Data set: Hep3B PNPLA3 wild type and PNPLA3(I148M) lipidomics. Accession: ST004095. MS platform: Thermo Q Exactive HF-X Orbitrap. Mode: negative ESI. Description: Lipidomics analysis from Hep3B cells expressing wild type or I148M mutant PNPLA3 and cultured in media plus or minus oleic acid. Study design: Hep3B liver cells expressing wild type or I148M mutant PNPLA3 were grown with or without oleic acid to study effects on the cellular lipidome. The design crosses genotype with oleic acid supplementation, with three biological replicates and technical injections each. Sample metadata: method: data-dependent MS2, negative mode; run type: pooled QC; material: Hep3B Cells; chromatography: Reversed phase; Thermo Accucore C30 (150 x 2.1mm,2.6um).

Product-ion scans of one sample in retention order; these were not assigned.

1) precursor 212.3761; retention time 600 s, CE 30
| m/z | rel. int. |
|---|---|
| 66.9779 | 4 |
| 81.9825 | 4 |
| 112.9844 | 5 |
| 118.9231 | 10 |
| 128.9611 | 4 |
| 130.9405 | 5 |
| 137.0820 | 5 |
| 144.9403 | 5 |
| 144.9475 | 5 |
| 150.0854 | 5 |
| 168.9886 | 100 |
| 185.9696 | 4 |

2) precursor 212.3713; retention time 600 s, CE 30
| m/z | rel. int. |
|---|---|
| 100.1192 | 4 |
| 110.1282 | 4 |
| 112.9845 | 6 |
| 118.9230 | 7 |
| 124.8293 | 4 |
| 168.9886 | 100 |
| 196.7876 | 5 |

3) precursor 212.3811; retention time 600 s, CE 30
| m/z | rel. int. |
|---|---|
| 104.0848 | 4 |
| 106.9008 | 3 |
| 112.9846 | 4 |
| 118.9231 | 9 |
| 166.9938 | 6 |
| 168.9885 | 100 |
| 173.0634 | 3 |

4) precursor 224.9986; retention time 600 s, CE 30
| m/z | rel. int. |
|---|---|
| 71.0357 | 20 |
| 111.0053 | 100 |
| 130.9912 | 23 |
| 163.8866 | 31 |
| 164.8640 | 18 |
| 164.8949 | 27 |
| 181.0071 | 48 |
| 215.1590 | 78 |
| 216.0379 | 23 |
| 224.9986 | 91 |

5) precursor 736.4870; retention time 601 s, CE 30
| m/z | rel. int. |
|---|---|
| 81.9759 | 7 |
| 136.9053 | 6 |
| 157.9218 | 6 |
| 227.2012 | 100 |
| 241.2170 | 98 |
| 253.2168 | 28 |
| 255.2322 | 9 |
| 259.2432 | 8 |
| 303.2328 | 41 |
| 311.0108 | 7 |
| 331.2203 | 6 |
| 377.2662 | 8 |
| 440.7417 | 6 |
| 688.7176 | 7 |

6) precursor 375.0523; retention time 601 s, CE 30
| m/z | rel. int. |
|---|---|
| 64.0079 | 26 |
| 117.0978 | 27 |
| 149.1676 | 23 |
| 166.1035 | 22 |
| 167.8302 | 25 |
| 187.9038 | 26 |
| 212.0122 | 100 |
| 212.0267 | 46 |
| 302.8310 | 38 |
| 329.0453 | 32 |
| 339.1205 | 25 |
| 347.9630 | 28 |

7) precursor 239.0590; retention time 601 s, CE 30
| m/z | rel. int. |
|---|---|
| 62.0662 | 21 |
| 95.9853 | 13 |
| 106.9810 | 10 |
| 111.1016 | 13 |
| 112.9842 | 14 |
| 118.1593 | 13 |
| 154.9919 | 15 |
| 173.8927 | 12 |
| 195.1384 | 32 |
| 223.0282 | 100 |
| 228.2030 | 13 |
| 231.1135 | 11 |

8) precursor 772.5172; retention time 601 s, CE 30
| m/z | rel. int. |
|---|---|
| 101.9753 | 10 |
| 135.0803 | 10 |
| 145.9910 | 8 |
| 155.0653 | 9 |
| 211.1211 | 16 |
| 211.1320 | 100 |
| 302.8193 | 11 |
| 302.8366 | 20 |
| 352.1402 | 9 |
| 385.9861 | 9 |
| 492.0931 | 11 |
| 599.7019 | 9 |
| 732.5542 | 10 |

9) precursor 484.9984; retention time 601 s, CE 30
| m/z | rel. int. |
|---|---|
| 211.0971 | 23 |
| 211.1074 | 25 |
| 211.1187 | 100 |
| 211.1334 | 76 |
| 302.8351 | 35 |
| 354.9703 | 16 |

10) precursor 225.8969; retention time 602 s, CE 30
| m/z | rel. int. |
|---|---|
| 61.9819 | 100 |
| 81.1056 | 90 |
| 148.9821 | 79 |
| 153.1022 | 78 |
| 212.2686 | 95 |

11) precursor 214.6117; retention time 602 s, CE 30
| m/z | rel. int. |
|---|---|
| 50.5737 | 81 |
| 53.3848 | 100 |
| 54.4320 | 82 |
| 55.0459 | 83 |
| 62.0832 | 93 |
| 70.7121 | 83 |
| 81.4867 | 85 |
| 97.3012 | 86 |
| 108.4666 | 83 |
| 210.2132 | 81 |

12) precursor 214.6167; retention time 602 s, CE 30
| m/z | rel. int. |
|---|---|
| 92.9768 | 18 |
| 115.0666 | 14 |
| 137.9383 | 18 |
| 138.9742 | 16 |
| 204.8283 | 17 |
| 213.1046 | 100 |

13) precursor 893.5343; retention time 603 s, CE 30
| m/z | rel. int. |
|---|---|
| 62.0899 | 30 |
| 105.0520 | 23 |
| 210.1593 | 24 |
| 265.0633 | 28 |
| 271.9070 | 23 |
| 294.0780 | 23 |
| 302.8226 | 100 |
| 302.8455 | 44 |
| 375.6508 | 24 |
| 425.7067 | 26 |
| 518.8762 | 25 |
| 543.1752 | 29 |
| 645.4907 | 26 |
| 702.8489 | 30 |

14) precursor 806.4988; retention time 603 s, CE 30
| m/z | rel. int. |
|---|---|
| 62.0641 | 27 |
| 65.0271 | 26 |
| 85.0984 | 25 |
| 104.9175 | 23 |
| 121.9925 | 25 |
| 255.2324 | 56 |
| 296.9659 | 28 |
| 302.8372 | 100 |
| 310.7901 | 27 |
| 397.8196 | 33 |
| 458.3238 | 30 |
| 689.3405 | 28 |
| 725.9813 | 29 |
| 732.0131 | 26 |

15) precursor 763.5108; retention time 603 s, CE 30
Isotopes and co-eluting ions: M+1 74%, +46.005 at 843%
| m/z | rel. int. |
|---|---|
| 134.1695 | 25 |
| 168.0423 | 33 |
| 169.0239 | 29 |
| 202.1220 | 31 |
| 219.1066 | 26 |
| 302.8344 | 100 |
| 311.6922 | 29 |

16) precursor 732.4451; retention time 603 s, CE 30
| m/z | rel. int. |
|---|---|
| 78.9578 | 14 |
| 96.8958 | 3 |
| 152.9948 | 40 |
| 253.2168 | 39 |
| 255.2327 | 100 |
| 302.8327 | 15 |
| 383.1445 | 3 |
| 391.2251 | 20 |
| 409.2348 | 14 |
| 442.4833 | 3 |
| 591.8254 | 3 |
| 701.3785 | 3 |
| 703.0829 | 6 |
| 715.0684 | 4 |

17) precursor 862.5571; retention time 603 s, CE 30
| m/z | rel. int. |
|---|---|
| 62.0831 | 26 |
| 73.0868 | 20 |
| 99.1055 | 18 |
| 102.0897 | 18 |
| 111.9451 | 16 |
| 129.1237 | 19 |
| 163.1195 | 19 |
| 267.2331 | 22 |
| 268.8453 | 21 |
| 269.7827 | 20 |
| 302.8303 | 100 |
| 365.3044 | 18 |
| 703.0751 | 22 |
| 703.1541 | 24 |

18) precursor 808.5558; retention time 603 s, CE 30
| m/z | rel. int. |
|---|---|
| 78.9578 | 28 |
| 96.9685 | 5 |
| 152.9949 | 74 |
| 214.9881 | 5 |
| 214.9996 | 6 |
| 255.2326 | 44 |
| 281.2484 | 100 |
| 303.2328 | 25 |
| 329.2480 | 7 |
| 391.2262 | 7 |
| 409.2363 | 3 |
| 417.2415 | 14 |
| 435.2502 | 10 |
| 460.5512 | 4 |

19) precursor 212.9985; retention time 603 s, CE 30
| m/z | rel. int. |
|---|---|
| 71.0604 | 3 |
| 76.1102 | 3 |
| 85.9461 | 4 |
| 86.0349 | 3 |
| 112.9847 | 4 |
| 118.9231 | 9 |
| 166.9928 | 4 |
| 168.9885 | 100 |
| 195.0969 | 4 |
| 210.2679 | 3 |

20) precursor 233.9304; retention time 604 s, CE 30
| m/z | rel. int. |
|---|---|
| 50.2190 | 56 |
| 50.7115 | 56 |
| 62.1053 | 100 |
| 66.7338 | 56 |
| 89.8143 | 52 |
| 95.2670 | 52 |
| 116.7987 | 61 |
| 133.0654 | 94 |
| 229.3042 | 67 |
| 230.6990 | 59 |

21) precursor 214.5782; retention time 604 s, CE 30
| m/z | rel. int. |
|---|---|
| 51.6084 | 100 |
| 63.3129 | 89 |
| 67.8569 | 87 |
| 79.5988 | 85 |
| 81.5366 | 88 |
| 91.3673 | 88 |
| 102.7931 | 79 |
| 103.3967 | 84 |
| 107.5936 | 83 |
| 115.6699 | 89 |
| 141.5912 | 87 |
| 160.5669 | 92 |

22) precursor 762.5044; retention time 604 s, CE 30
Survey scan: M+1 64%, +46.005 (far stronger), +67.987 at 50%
| m/z | rel. int. |
|---|---|
| 62.0768 | 23 |
| 87.1171 | 21 |
| 227.2010 | 46 |
| 241.2170 | 46 |
| 248.9989 | 27 |
| 253.2175 | 76 |
| 267.2328 | 45 |
| 279.2331 | 48 |
| 302.8295 | 100 |
| 303.2328 | 81 |
| 329.2486 | 36 |
| 618.2358 | 23 |
| 699.7190 | 26 |
| 701.9799 | 32 |

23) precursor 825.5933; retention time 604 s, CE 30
| m/z | rel. int. |
|---|---|
| 62.0757 | 7 |
| 168.0418 | 15 |
| 224.0690 | 8 |
| 251.8177 | 7 |
| 255.2327 | 96 |
| 256.2362 | 59 |
| 257.2276 | 33 |
| 258.2309 | 22 |
| 301.2171 | 100 |
| 302.2204 | 73 |
| 302.8326 | 26 |
| 481.3126 | 8 |
| 586.9636 | 7 |
| 702.1459 | 7 |

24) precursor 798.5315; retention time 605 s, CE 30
| m/z | rel. int. |
|---|---|
| 57.0589 | 28 |
| 87.9341 | 26 |
| 159.9977 | 31 |
| 187.1227 | 26 |
| 196.9878 | 27 |
| 293.3495 | 29 |
| 302.8374 | 100 |
| 326.7011 | 28 |
| 495.5994 | 32 |
| 702.0613 | 44 |

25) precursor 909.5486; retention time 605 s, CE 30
| m/z | rel. int. |
|---|---|
| 97.1263 | 20 |
| 123.9521 | 24 |
| 212.0397 | 21 |
| 302.8314 | 100 |
| 424.8474 | 22 |
| 428.6997 | 20 |
| 701.3630 | 29 |
| 906.4266 | 26 |

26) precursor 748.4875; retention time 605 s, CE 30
| m/z | rel. int. |
|---|---|
| 62.0720 | 18 |
| 162.1466 | 14 |
| 225.1855 | 100 |
| 227.2016 | 51 |
| 241.2170 | 49 |
| 253.2170 | 80 |
| 255.2331 | 48 |
| 283.2431 | 33 |
| 302.8177 | 26 |
| 302.8385 | 38 |
| 327.2322 | 28 |
| 428.9240 | 15 |
| 452.8227 | 15 |
| 726.3049 | 14 |

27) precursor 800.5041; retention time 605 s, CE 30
| m/z | rel. int. |
|---|---|
| 62.0526 | 4 |
| 186.1356 | 3 |
| 233.7685 | 4 |
| 253.2170 | 50 |
| 279.2328 | 100 |
| 302.8282 | 11 |
| 305.2485 | 5 |
| 305.9827 | 3 |
| 399.1017 | 3 |
| 424.8499 | 3 |
| 614.5254 | 3 |
| 649.9904 | 3 |
| 701.1432 | 3 |
| 727.1271 | 3 |

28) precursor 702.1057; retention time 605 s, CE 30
| m/z | rel. int. |
|---|---|
| 62.0519 | 28 |
| 116.8409 | 26 |
| 129.8936 | 23 |
| 133.1673 | 23 |
| 150.9647 | 24 |
| 225.7379 | 26 |
| 302.8295 | 100 |
| 369.7645 | 29 |
| 382.7859 | 27 |
| 384.0575 | 31 |
| 413.2250 | 27 |
| 666.8337 | 30 |

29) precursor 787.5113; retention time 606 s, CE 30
| m/z | rel. int. |
|---|---|
| 62.0273 | 20 |
| 62.0581 | 24 |
| 77.0545 | 21 |
| 82.8988 | 22 |
| 125.9709 | 24 |
| 131.8789 | 25 |
| 154.9596 | 20 |
| 176.1409 | 21 |
| 261.0960 | 25 |
| 302.8309 | 100 |
| 484.1241 | 23 |
| 580.4069 | 24 |
| 587.0917 | 23 |
| 702.0425 | 43 |

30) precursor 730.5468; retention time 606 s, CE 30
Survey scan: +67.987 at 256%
| m/z | rel. int. |
|---|---|
| 184.8462 | 29 |
| 186.2180 | 26 |
| 214.9377 | 100 |
| 310.8524 | 25 |
| 370.9949 | 28 |
| 401.4620 | 33 |
| 439.7820 | 31 |
| 464.1996 | 32 |
